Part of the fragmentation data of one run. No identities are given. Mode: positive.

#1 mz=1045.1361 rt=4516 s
287.3494/0.04
424.0685/0.04
635.1108/0.04
663.8970/0.04
687.1727/0.04
693.8676/0.04
695.8878/0.04
721.0555/0.06
728.0422/0.04
733.0397/0.06
742.1316/0.03
771.9913/0.06
821.5325/0.05
825.1417/0.04
886.4489/0.06
915.3680/0.04
920.3136/0.04
933.3203/0.09
947.4025/0.05
959.1927/0.04
971.5074/0.05
984.8402/0.05
985.8143/0.10
987.4813/0.07
989.2762/0.17
999.2965/0.10
1000.3573/0.04
1002.1163/0.06
1009.6635/0.13
1010.5304/0.35
1013.1814/0.07
1015.4277/0.05
1026.5026/0.11
1027.4015/1.00
1028.3464/0.44
1029.3274/0.09

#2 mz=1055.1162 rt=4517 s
281.2574/0.02
340.6599/0.03
548.6870/0.03
684.8903/0.02
713.1104/0.03
787.0858/0.03
803.0480/0.03
803.9933/0.03
825.8350/0.04
872.9958/0.02
886.2242/0.02
953.2494/0.03
978.6521/0.03
979.3986/0.03
980.3540/0.03
983.4497/0.02
984.3387/0.03
992.3070/0.03
994.2898/0.02
995.2390/0.09
996.1733/0.03
997.3208/0.06
998.7267/0.06
999.3965/0.19
1000.3280/0.04
1009.3047/0.05
1010.1986/0.03
1011.3038/0.02
1013.4139/0.06
1019.6698/0.14
1020.6296/0.09
1022.5696/0.04
1027.5804/0.03
1036.5330/0.04
1037.4539/1.00
1038.3197/0.28

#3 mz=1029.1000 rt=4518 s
594.9339/0.03
622.0133/0.02
656.8579/0.02
688.0143/0.02
704.9570/0.04
746.9961/0.02
761.0668/0.05
777.0795/0.04
790.2418/0.02
791.2156/0.02
829.2598/0.03
900.2566/0.04
911.2675/0.03
913.3053/0.02
915.1362/0.04
916.2881/0.06
941.3616/0.09
952.7209/0.02
966.4730/0.04
969.3033/0.09
970.2982/0.05
971.3640/0.07
973.2512/0.10
973.8582/0.02
976.4686/0.02
983.5682/0.03
984.4120/0.03
985.3540/0.06
993.5129/0.10
994.3696/0.16
997.1809/0.02
999.1838/0.13
1005.3676/0.02
1011.3140/1.00
1012.4132/0.31
1013.3077/0.02

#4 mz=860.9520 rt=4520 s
184.0727/0.01
272.2945/0.01
282.3153/0.03
296.3311/0.06
298.3105/0.01
300.3257/0.28
328.3570/0.02
338.3775/0.02
352.3932/0.04
356.3884/0.19
842.9412/0.04
860.9519/1.00

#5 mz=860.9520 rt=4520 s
842.2981/0.09
843.2301/1.00
844.1718/0.65

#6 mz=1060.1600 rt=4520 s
123.1171/0.10
184.0732/1.00
230.7726/0.08
298.0660/0.09
332.1424/0.10
421.0496/0.10
424.2298/0.09
446.0014/0.10
496.5723/0.10
696.6165/0.09
926.3261/0.09
1004.8918/0.23
1005.9225/0.12
1043.1046/0.12
1056.6145/0.09

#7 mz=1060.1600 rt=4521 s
1001.2759/0.03
1003.2892/0.02
1005.2899/0.03
1006.2581/0.07
1012.3463/0.02
1025.4100/0.11
1026.5150/0.06
1042.4617/0.06
1043.4254/1.00
1044.4019/0.07

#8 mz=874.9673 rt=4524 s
562.8301/0.13
575.7422/0.09
591.0314/0.11
619.0016/0.12
689.9521/0.13
856.3429/0.10
857.2435/0.83
858.2279/1.00

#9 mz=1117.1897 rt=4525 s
486.7052/0.06
523.9781/0.04
542.8173/0.08
590.8966/0.06
630.8279/0.06
735.0249/0.06
739.0177/0.08
782.7595/0.05
792.5825/0.05
809.3369/0.04
818.4137/0.05
834.2776/0.05
846.1632/0.05
860.3396/0.08
861.3131/0.16
864.2545/0.05
864.9691/0.07
868.5040/0.07
893.2240/0.05
907.1851/0.05
932.4550/0.06
933.4697/0.04
935.4708/0.06
949.0865/0.09
1005.1641/0.05
1007.4315/0.06
1033.6019/0.05
1061.2817/0.62
1071.5819/0.12
1081.5675/0.09
1082.4674/0.05
1085.3918/0.05
1088.3994/0.04
1098.6333/0.06
1099.5635/1.00
1100.5293/0.12

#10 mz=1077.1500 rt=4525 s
95.0855/0.02
97.1011/0.03
109.1009/0.03
115.0754/0.03
123.1171/0.08
158.0100/0.02
202.0563/0.03
204.9859/0.02
362.1236/0.02
566.7162/0.02
581.1329/0.02
605.5217/0.02
709.1592/0.03
784.7881/0.03
908.9268/0.03
1077.1409/1.00

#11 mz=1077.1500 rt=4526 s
580.8895/0.06
614.8464/0.06
615.7101/0.07
691.6066/0.06
797.2383/0.07
811.1323/0.05
820.9946/0.05
890.2823/0.05
923.3552/0.08
950.6229/0.06
951.2814/0.05
952.4388/0.07
964.2426/0.07
989.6107/0.06
992.2358/0.10
999.0160/0.05
1000.0531/0.10
1006.5107/0.05
1012.3018/0.07
1016.5687/0.06
1017.4948/0.05
1018.4498/0.10
1019.3411/0.14
1020.4203/0.13
1021.3148/0.16
1030.0891/0.30
1035.4111/0.05
1037.6074/0.07
1041.3380/0.05
1042.3694/0.07
1047.4430/0.06
1058.4597/0.21
1059.3743/1.00
1060.2091/0.33
1061.0435/0.11
1061.6941/0.05

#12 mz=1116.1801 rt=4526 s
99.9861/0.04
132.9075/0.05
152.9232/0.06
188.9147/0.05
201.7933/0.06
318.7493/0.06
354.0864/0.06
387.3304/0.06
518.7830/0.06
529.3163/0.05
761.4541/0.05
774.4492/0.07
776.2635/0.06
859.9411/0.12
869.9300/0.06
1046.1659/0.06
1048.9678/0.06
1059.9559/0.12
1116.1857/1.00

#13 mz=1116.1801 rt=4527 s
551.3645/0.06
555.7900/0.05
569.6960/0.05
583.6815/0.06
611.4774/0.06
723.9772/0.05
808.1846/0.05
832.1559/0.07
836.2123/0.05
859.1814/0.21
860.3206/0.36
861.0179/0.05
863.8291/0.11
864.5262/0.07
905.2062/0.05
967.4871/0.05
988.4124/0.06
990.3760/0.10
1022.3657/0.06
1028.3617/0.05
1031.3772/0.05
1042.7407/0.04
1046.6344/0.05
1057.2592/0.06
1058.4330/0.09
1059.3966/0.05
1060.3522/0.57
1063.0393/0.05
1070.5269/0.06
1071.5643/0.05
1080.5342/0.14
1084.4841/0.06
1088.6282/0.08
1098.6057/1.00
1099.5806/0.11
1106.6642/0.06

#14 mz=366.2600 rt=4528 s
96.1110/0.02
152.1142/0.06
152.9049/0.02
156.0680/0.03
161.1635/0.03
195.2502/0.02
222.2406/0.06
223.2665/0.02
260.1990/0.04
262.9601/0.03
279.2851/0.06
305.2809/0.07
306.3258/0.29
307.3636/0.10
309.3168/0.11
322.7517/0.05
323.3640/0.05
330.4021/0.12
337.2771/0.02
340.3597/0.03
348.3989/1.00
349.3885/0.44

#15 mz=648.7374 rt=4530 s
647.7264/0.13
648.4069/0.01
648.4556/0.01
648.5038/0.01
648.5510/0.01
648.7372/1.00
648.9088/0.01
648.9549/0.01
649.0013/0.01
649.0531/0.01

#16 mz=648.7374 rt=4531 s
648.2310/0.19
649.0142/1.00

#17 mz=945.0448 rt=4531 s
886.9653/0.04
910.3380/0.03
926.5991/0.14
927.5259/0.36
928.2823/1.00

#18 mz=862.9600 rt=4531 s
272.2949/0.01
282.3159/0.04
283.3191/0.02
296.3315/0.08
297.3349/0.06
300.3263/0.34
301.3298/0.22
302.3327/0.03
328.3579/0.02
329.3608/0.02
338.3784/0.02
339.3820/0.02
352.3939/0.04
353.3978/0.03
356.3892/0.17
357.3923/0.15
358.3951/0.02
843.9457/0.07
844.9496/0.04
861.3963/0.01
862.9607/1.00

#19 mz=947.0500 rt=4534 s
97.1015/0.89
150.9760/0.43
157.8425/0.43
199.8241/0.63
286.1267/0.45
290.9159/0.52
300.3253/0.71
356.3892/1.00
409.0176/0.57
444.5283/0.55
462.4392/0.56
476.3537/0.52
589.7483/0.46
808.4879/0.48
849.8939/0.47
889.0892/0.56

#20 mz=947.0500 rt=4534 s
339.8638/0.02
370.6919/0.02
571.8275/0.02
577.8820/0.02
579.0369/0.02
591.0071/0.04
593.5007/0.02
606.9457/0.03
625.0164/0.02
649.1031/0.02
809.1746/0.03
849.2408/0.04
850.2516/0.02
870.8900/0.02
887.0740/0.06
888.1190/0.03
889.0402/0.05
901.2496/0.04
902.3304/0.04
903.9884/0.03
905.1659/0.04
911.6948/0.03
912.5519/0.03
915.1825/0.03
928.5735/0.32
929.5148/0.63
930.2787/1.00

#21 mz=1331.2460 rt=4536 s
325.1303/0.05
460.7602/0.05
466.6850/0.04
489.7055/0.04
545.8066/0.05
587.9595/0.05
598.9513/0.05
614.2406/0.05
614.9005/0.07
627.9393/0.04
654.8779/0.05
665.1191/0.05
667.1316/0.08
749.9258/0.09
754.1167/0.06
757.1014/0.04
851.3804/0.06
875.0364/0.04
886.3076/0.10
901.1400/0.05
914.6298/0.04
994.3442/0.08
1055.2271/0.06
1109.4633/0.06
1159.6434/0.04
1179.5493/0.05
1205.8567/0.04
1259.5599/0.04
1272.7979/0.15
1274.8810/0.06
1276.8940/0.08
1288.1084/0.06
1303.2477/0.05
1314.2821/0.23
1315.5820/1.00
1316.2767/0.14

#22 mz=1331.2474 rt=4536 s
411.4901/0.05
545.7988/0.07
569.6494/0.04
585.8917/0.09
648.1049/0.04
653.8976/0.04
660.0032/0.05
665.1920/0.06
666.0839/0.23
666.9946/0.15
733.8363/0.07
742.1624/0.04
749.9241/0.05
766.1477/0.04
781.9852/0.04
819.0974/0.04
858.3859/0.05
918.1920/0.05
954.3438/0.05
998.3151/0.06
1022.3447/0.05
1036.2842/0.09
1096.5703/0.04
1102.7411/0.04
1178.1722/0.04
1192.6855/0.04
1204.6256/0.07
1219.6748/0.04
1230.7262/0.07
1231.6412/0.08
1232.7390/0.04
1246.7064/0.04
1271.5939/0.07
1296.8978/0.05
1312.7195/0.06
1314.5198/1.00

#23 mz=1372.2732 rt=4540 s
359.4300/0.07
611.9694/0.05
643.9371/0.07
710.8950/0.05
783.0527/0.07
784.9158/0.07
786.0002/0.13
796.1163/0.17
797.9076/0.05
821.1982/0.05
824.1733/0.05
826.0803/0.07
875.9158/0.07
950.2789/0.08
1032.0964/0.05
1050.5343/0.09
1104.3110/0.07
1119.0920/0.07
1163.4789/0.09
1186.5353/0.07
1199.6827/0.06
1211.7607/0.08
1273.0293/0.16
1281.6478/0.05
1312.5673/0.17
1314.7297/0.18
1323.8822/0.11
1327.4331/0.14
1328.8477/0.07
1333.5394/0.14
1336.5808/0.06
1340.7726/0.10
1344.8461/0.06
1353.8038/0.23
1354.7880/1.00
1356.7607/0.06

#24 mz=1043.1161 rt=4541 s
127.9183/0.71
164.9904/0.86
786.5034/0.80
793.5809/0.80
940.5298/0.98
970.0837/1.00

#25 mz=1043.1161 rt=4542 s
538.7941/0.05
539.9875/0.06
791.9773/0.02
956.2957/0.02
970.4686/0.08
984.3635/0.07
988.3538/0.03
991.3665/0.16
1008.6034/0.11
1009.4263/1.00
1025.4945/0.09
1026.3866/0.24
1027.3783/0.44

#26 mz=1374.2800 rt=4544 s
307.2943/0.06
597.7077/0.08
696.9030/0.09
713.1100/0.10
785.9796/0.07
813.8821/0.08
815.3030/0.06
1074.3611/0.05
1112.3510/0.05
1190.6132/0.09
1201.5001/0.08
1202.4810/0.09
1218.6029/0.05
1241.6356/0.06
1253.5352/0.06
1260.8323/0.07
1262.6560/0.08
1274.4158/0.07
1282.8728/0.06
1286.6160/0.13
1298.7960/0.08
1299.9830/0.05
1312.6604/0.10
1314.0012/0.08
1314.7463/0.32
1315.7483/0.19
1316.7966/0.51
1319.0593/0.07
1331.1827/0.08
1338.9406/0.07
1341.8943/0.05
1342.8197/0.17
1355.0059/0.06
1355.8464/0.57
1356.7690/1.00
1357.6267/0.11

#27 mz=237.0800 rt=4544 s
116.9680/0.36
134.9785/0.04
195.0360/1.00
237.0830/0.12

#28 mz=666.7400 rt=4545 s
648.0423/1.00
648.9941/0.17

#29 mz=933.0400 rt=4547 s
324.3627/0.06
325.3660/0.04
338.3785/0.02
350.3786/0.02
352.3941/0.12
353.3976/0.09
590.6605/0.03
591.6638/0.07
604.6760/0.03
605.6797/0.06
618.6923/0.37
619.6957/0.81
620.6989/0.16
622.6860/0.04
623.6893/0.08
624.6921/0.02
633.7103/0.03
646.7226/0.15
647.7269/0.40
648.7305/0.09
651.7216/0.04
674.7537/0.02
675.7581/0.07
676.7609/0.02
914.0246/0.52
915.0268/0.19
933.0391/1.00

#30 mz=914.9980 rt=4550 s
880.2881/0.13
897.0840/1.00
898.3011/0.74

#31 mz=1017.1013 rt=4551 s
964.2560/0.02
982.2491/0.04
999.3745/0.11
1000.3633/1.00
1001.2161/0.02

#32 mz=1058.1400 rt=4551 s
104.8717/0.23
110.8464/0.23
137.9850/0.21
149.8407/0.20
160.8177/0.21
173.9835/0.21
173.9923/0.20
181.0239/0.23
182.1094/0.24
184.0732/1.00
195.0771/0.27
217.1214/0.43
293.7930/0.28
341.0926/0.22
347.2218/0.26
541.5083/0.26
630.8069/0.24
683.6915/0.22
695.5955/0.25
794.6418/0.27
826.7576/0.22
956.0273/0.24
969.2957/0.26
991.1396/0.22
1042.0665/0.24

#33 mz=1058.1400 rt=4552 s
510.7742/0.04
559.9130/0.04
759.0660/0.04
764.0372/0.03
774.3772/0.04
804.8420/0.03
805.8862/0.07
807.0527/0.03
854.1387/0.03
890.3274/0.05
928.4993/0.07
929.5699/0.04
939.2845/0.03
945.4467/0.04
954.4910/0.05
961.2385/0.04
984.1360/0.06
998.3269/0.15
1000.4285/0.04
1001.2657/0.04
1002.3972/0.10
1005.5151/0.09
1012.5785/0.07
1014.3655/0.04
1016.5187/0.03
1022.3912/0.07
1023.4506/0.33
1024.0983/0.06
1026.3564/0.06
1027.4524/0.04
1030.3412/0.05
1039.4385/0.16
1040.4917/0.65
1041.4348/1.00
1042.6277/0.05
1046.3182/0.04

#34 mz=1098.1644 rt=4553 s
574.9739/0.03
591.8302/0.04
619.8927/0.03
747.1108/0.04
776.6454/0.03
800.1453/0.03
831.3126/0.04
834.5798/0.03
888.3701/0.03
912.2098/0.03
914.1188/0.03
922.3558/0.04
926.3337/0.03
972.5839/0.03
996.5010/0.04
1007.3330/0.04
1022.4492/0.08
1024.7051/0.03
1037.9027/0.09
1038.5118/0.05
1039.3409/0.04
1040.4847/0.06
1041.3958/0.04
1042.4479/0.25
1043.8606/0.05
1052.6002/0.05
1054.8403/0.05
1062.4535/0.20
1063.4755/0.13
1064.4429/0.05
1065.5652/0.09
1066.4797/0.08
1068.6115/0.05
1079.6211/0.34
1080.5344/1.00
1081.5269/0.35

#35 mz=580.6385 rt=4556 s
562.8843/1.00
563.8768/0.57

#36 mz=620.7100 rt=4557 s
602.8111/1.00

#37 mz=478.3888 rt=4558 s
140.0170/0.05
221.0290/0.04
286.9338/0.06
309.7059/0.04
357.3384/0.07
359.2537/0.06
387.2663/0.05
390.3900/0.06
392.3223/0.10
393.4112/0.15
403.7676/0.06
404.3953/0.06
406.6792/0.08
419.4890/0.24
420.4993/0.29
421.4519/0.11
422.5012/0.05
434.7601/0.06
435.7198/0.06
437.5160/0.11
442.4433/0.08
443.4395/0.10
450.0056/0.05
450.6558/0.08
459.6963/0.36
461.5573/1.00
462.5210/0.12

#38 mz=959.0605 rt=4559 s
520.7480/0.02
604.7944/0.03
617.9618/0.02
618.8641/0.03
632.8276/0.04
635.8088/0.03
646.9839/0.03
647.9657/0.03
651.1440/0.06
675.0347/0.04
805.2467/0.03
845.2335/0.06
861.3198/0.02
870.1007/0.03
898.2104/0.02
899.2559/0.03
900.1957/0.05
901.1610/0.06
902.2670/0.02
915.5312/0.02
923.2019/0.07
924.3074/0.13
927.3876/0.03
929.3646/0.05
940.3923/0.19
941.3796/0.71
942.3334/1.00
943.1418/0.04

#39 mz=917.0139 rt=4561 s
338.3823/0.03
560.8398/0.02
561.8398/0.02
564.9091/0.03
575.8916/0.02
576.8681/0.03
590.8669/0.04
591.9688/0.04
592.8346/0.06
594.9683/0.03
608.9939/0.02
620.4221/0.03
622.8230/0.02
629.7021/0.02
644.7882/0.03
646.7004/0.03
770.8610/0.02
797.1926/0.07
803.0059/0.03
829.8735/0.04
831.9722/0.03
839.1593/0.03
856.4181/0.03
857.2690/0.12
858.7565/0.04
863.8616/0.02
871.2511/0.04
873.0349/0.03
874.1316/0.03
880.0658/0.02
880.9603/0.03
882.1064/0.09
883.5012/0.02
898.4563/0.15
899.3018/0.62
900.2550/1.00

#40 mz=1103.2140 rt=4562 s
456.7661/0.09
480.7837/0.11
526.6754/0.10
542.4608/0.08
570.7040/0.07
625.9063/0.06
645.0614/0.08
691.9081/0.06
703.0634/0.08
706.9999/0.09
765.1406/0.09
831.1506/0.08
907.1541/0.10
909.3186/0.06
917.6049/0.06
920.1586/0.11
929.0074/0.08
945.6571/0.09
1005.1603/0.16
1006.4680/0.06
1008.6520/0.09
1026.6779/0.08
1029.2117/0.16
1031.2428/0.06
1044.2329/0.12
1047.3859/0.20
1048.3127/0.13
1054.3407/0.08
1056.0844/0.08
1059.2802/0.08
1068.0422/0.15
1069.2352/0.12
1075.5709/0.07
1085.4622/1.00
1086.3527/0.19
1087.9899/0.07

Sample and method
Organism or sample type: Homo sapiens
Acquired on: LTQ Orbitrap Velos
Study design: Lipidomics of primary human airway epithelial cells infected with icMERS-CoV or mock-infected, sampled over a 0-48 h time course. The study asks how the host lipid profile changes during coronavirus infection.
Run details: material: primary human airway epithelial cells; method: lipidomics LC-MS/MS positive mode, HSS T3 column, LTQ Orbitrap Velos; time: 48 h; treatment: mock infection
Data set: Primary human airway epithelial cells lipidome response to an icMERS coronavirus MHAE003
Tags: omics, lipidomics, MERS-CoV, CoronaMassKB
